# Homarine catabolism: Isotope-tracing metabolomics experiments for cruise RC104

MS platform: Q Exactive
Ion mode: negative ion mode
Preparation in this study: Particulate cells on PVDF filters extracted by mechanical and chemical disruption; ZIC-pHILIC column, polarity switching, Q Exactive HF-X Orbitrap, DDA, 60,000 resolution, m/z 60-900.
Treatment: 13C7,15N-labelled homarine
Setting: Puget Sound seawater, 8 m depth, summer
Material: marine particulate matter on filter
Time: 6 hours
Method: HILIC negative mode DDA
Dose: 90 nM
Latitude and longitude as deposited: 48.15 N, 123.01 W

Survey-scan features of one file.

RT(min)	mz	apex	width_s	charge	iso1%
9.21	138.0661	4.3e4	8	-	-
9.21	300.6843	4.2e4	20	-	-
9.21	61.0169	4.0e4	32	-	-
9.21	97.0394	3.1e4	19	-	-
9.21	80.9288	2.6e4	26	-	-
9.21	247.8055	2.4e4	24	-	-
9.22	63.9994	3.1e4	60	-	-
9.22	96.9104	2.9e4	63	-	-
9.22	78.9304	2.3e4	41	-	-
9.22	160.8482	1.4e4	22	-	-
9.24	163.0615	4.9e4	12	-	-
9.24	110.0346	4.6e4	15	-	-
9.24	94.9124	4.4e4	7	-	-
9.24	159.0663	2.9e4	9	-	-
9.24	96.0077	2.0e4	12	-	-
9.26	233.9315	6.6e4	31	-	-
9.26	358.8729	6.6e4	55	-	-
9.26	200.8221	6.1e4	36	-	-
9.26	212.1323	3.5e4	18	-	-
9.26	254.8817	3.2e4	35	-	-
9.26	146.0712	2.4e4	18	-	-
9.26	80.9287	2.2e4	28	-	-
9.26	242.8127	2.0e4	21	-	-
9.26	116.9582	1.6e4	47	-	-
9.26	132.0191	1.4e4	29	-	-
9.28	88.0390	6.0e4	90	-	-
9.28	116.0704	5.8e4	21	-	-
9.28	96.9343	1.8e4	37	-	-
9.31	360.8709	2.7e4	35	-	-
9.31	61.0018	2.6e4	41	-	-
9.31	168.0491	2.3e4	25	-	-
9.33	141.0002	7.2e4	33	-	-
9.33	61.0043	1.8e4	16	-	-
9.35	167.8505	6.1e4	44	-	-
9.35	194.8991	3.2e4	13	-	-
9.37	138.9061	4.2e4	47	-	-
9.37	151.0600	3.5e4	23	-	-
9.37	275.7596	1.9e4	49	-	-
9.37	115.0387	1.7e4	11	-	-
9.39	306.6777	1.1e5	52	-	-
9.39	277.7575	4.5e4	28	-	-
9.39	61.0156	2.8e4	27	-	-
9.39	120.9081	2.4e4	53	-	-
9.41	121.0282	3.5e4	9	-	-
9.41	173.0823	2.4e4	19	-	-
9.41	133.0395	1.9e4	14	-	-
9.43	76.9900	1.1e5	115	-	-
9.45	356.8749	7.8e4	43	-	-
9.45	171.0666	6.4e4	12	-	-
9.45	150.0661	5.7e4	12	-	-
9.45	93.0081	3.5e4	38	-	-
9.45	171.8467	3.3e4	28	-	-
9.45	135.0552	2.2e4	18	-	-
9.45	152.0454	2.1e4	11	-	-
9.45	176.9010	1.9e4	20	-	-
9.45	116.0241	1.9e4	13	-	-
9.45	110.0428	1.5e4	11	-	-
9.47	156.9420	3.6e4	15	-	-
9.47	196.8969	3.5e4	39	-	-
9.47	172.9759	2.8e4	25	-	-
9.47	295.6886	2.8e4	49	-	-
9.47	293.6912	2.1e4	35	-	-
9.47	61.0200	1.6e4	11	-	-
9.49	354.8770	2.7e4	13	-	-
9.49	134.0712	2.5e4	18	-	-
9.49	95.0601	1.3e4	14	-	-
9.49	164.8981	1.3e4	13	-	-
9.51	226.7603	9.1e4	57	-	-
9.51	148.0505	7.8e4	17	-	-
9.51	141.0002	6.9e4	52	-	-
9.51	123.0551	6.5e4	14	-	-
9.51	159.0664	4.0e4	12	-	-
9.51	114.0184	2.5e4	8	-	-
9.51	227.2011	1.6e4	20	-	-
9.51	123.0187	1.4e4	15	-	-
9.51	158.8501	1.4e4	11	-	-
9.51	258.8131	1.3e4	15	-	-
9.54	302.6823	1.1e5	53	-	-
9.54	211.2789	5.2e4	14	-	-
9.54	148.9607	4.2e4	39	-	-
9.54	216.8973	3.9e4	37	-	-
9.54	297.6865	3.0e4	27	-	-
9.54	198.0777	2.6e4	13	-	-
9.54	190.9741	2.2e4	29	-	-
9.54	221.1539	2.1e4	47	-	-
9.54	247.8056	1.8e4	9	-	-
9.56	133.9839	3.3e4	18	-	-
9.56	199.1695	1.7e4	19	-	-
9.56	108.0554	1.7e4	12	-	-
9.58	114.0547	9.4e4	17	-	-
9.58	75.9933	8.8e4	87	-	-
9.58	308.6757	5.2e4	49	-	-
9.58	300.6838	4.6e4	9	-	-
9.58	298.8054	1.9e4	13	-	-
9.58	122.9663	1.6e4	14	-	-
9.58	94.9629	1.5e4	17	-	-
9.60	118.0398	9.2e4	5	-	-
9.60	122.0347	7.3e4	7	-	-
9.60	131.0351	7.3e4	7	-	-
9.60	121.0507	6.8e4	17	-	-
9.60	124.0504	5.8e4	7	-	-
9.60	147.0665	5.0e4	8	-	-
9.60	90.0084	3.8e4	9	-	-
9.60	65.9972	2.9e4	23	-	-
9.60	252.8837	2.7e4	35	-	-
9.60	61.0254	2.6e4	39	-	-
9.60	93.0444	2.1e4	34	-	-
9.60	265.9218	2.0e4	12	-	-
9.60	135.0300	1.8e4	10	-	-
9.60	139.0501	1.6e4	14	-	-
9.60	119.0601	1.4e4	13	-	-
9.62	329.6568	4.6e4	8	-	-
9.62	101.0230	1.7e4	58	-	-
9.62	152.8858	1.7e4	9	-	-
9.62	155.9992	1.3e4	9	-	-
9.64	345.7183	2.9e4	9	-	-
9.64	215.0821	2.1e4	21	-	-
9.64	236.8899	2.1e4	28	-	-
9.64	61.0053	1.7e4	15	-	-
9.64	154.8838	1.2e4	8	-	-
9.66	61.1148	7.4e4	8	-	-
9.66	152.9947	6.7e4	43	-	-
9.66	61.0167	4.1e4	14	-	-
9.66	300.6841	2.9e4	14	-	-
9.66	142.9619	1.7e4	20	-	-
9.66	212.0254	1.7e4	18	-	-
9.66	61.0200	1.7e4	18	-	-
9.66	347.7161	1.6e4	7	-	-
9.66	71.0125	1.6e4	16	-	-
9.66	158.9552	1.4e4	25	-	-
9.68	285.7073	7.2e4	7	-	-
9.68	239.7598	7.1e4	10	-	-
9.68	287.7049	5.9e4	7	-	-
9.68	331.6547	4.4e4	9	-	-
9.68	254.7336	4.4e4	14	-	-
9.68	283.7095	3.5e4	8	-	-
9.68	163.8954	3.4e4	32	-	-
9.68	289.7025	2.9e4	7	-	-
9.68	212.1324	2.7e4	8	-	-
9.68	254.8879	1.5e4	11	-	-
9.68	129.0545	1.2e4	14	-	-
9.71	241.7573	9.7e4	10	-	-
9.71	243.7547	8.4e4	11	-	-
9.71	158.0072	5.8e4	40	-	-
9.71	123.9008	5.5e4	14	-	-
9.71	165.0183	3.2e4	22	-	-
9.71	301.7688	2.8e4	6	-	-
9.71	228.0693	2.6e4	80	-	-
9.71	245.7519	2.3e4	14	-	-
9.73	103.9976	6.4e4	167	-	-
9.73	121.0282	3.5e4	30	-	-
9.73	146.0963	2.0e4	30	-	-
9.73	248.9729	1.6e4	10	-	-
9.75	165.8934	2.9e4	37	-	-
9.75	182.8096	2.4e4	23	-	-
9.75	202.7954	1.4e4	16	-	-
9.77	180.8125	4.8e4	16	-	-
9.77	258.7326	4.2e4	13	-	-
9.77	150.9493	3.1e4	25	-	-
9.77	94.9916	2.1e4	23	-	-
9.77	233.8079	2.0e4	11	-	-
9.77	61.0020	1.6e4	25	-	-
9.77	80.9287	1.4e4	6	-	-
9.79	257.7332	8.2e4	14	-	-
9.79	259.7310	7.1e4	14	-	-
9.79	260.7301	4.0e4	15	-	-
9.79	262.7278	3.4e4	12	-	-
9.79	156.8723	3.2e4	23	-	-
9.79	255.7353	3.2e4	14	-	-
9.79	261.7289	3.1e4	13	-	-
9.79	193.8148	3.0e4	25	-	-
9.79	160.0506	1.6e4	12	-	-
9.79	157.0105	1.5e4	15	-	-
9.81	180.8116	6.5e4	21	-	-
9.81	226.8791	4.7e4	13	-	-
9.81	215.7806	3.5e4	16	-	-
9.81	216.7796	3.2e4	14	-	-
9.81	211.7856	3.1e4	19	-	-
9.81	177.8438	2.2e4	15	-	-
9.81	138.0184	1.7e4	62	-	-
9.81	76.9572	1.5e4	6	-	-
9.81	187.8602	1.4e4	15	-	-
9.81	212.7846	1.3e4	6	-	-
9.81	247.8055	1.3e4	8	-	-
9.83	61.1146	7.7e4	10	-	-
9.83	296.6886	3.8e4	7	-	-
9.83	210.7831	2.5e4	15	-	-
9.83	152.9466	2.1e4	28	-	-
9.83	189.8572	1.6e4	14	-	-
9.83	256.7348	1.6e4	13	-	-
9.83	457.8662	1.2e4	9	-	-
9.85	213.7832	5.4e4	19	-	-
9.85	228.8769	4.5e4	14	-	-
9.85	212.0187	2.2e4	9	-	-
9.85	206.1622	1.9e4	24	-	-
9.88	201.8576	1.0e5	15	1	15
9.88	125.8989	1.6e4	9	-	-
9.88	80.9289	1.3e4	16	-	-
9.90	214.0809	1.1e5	21	-	-
9.90	199.8597	7.8e4	19	1	16
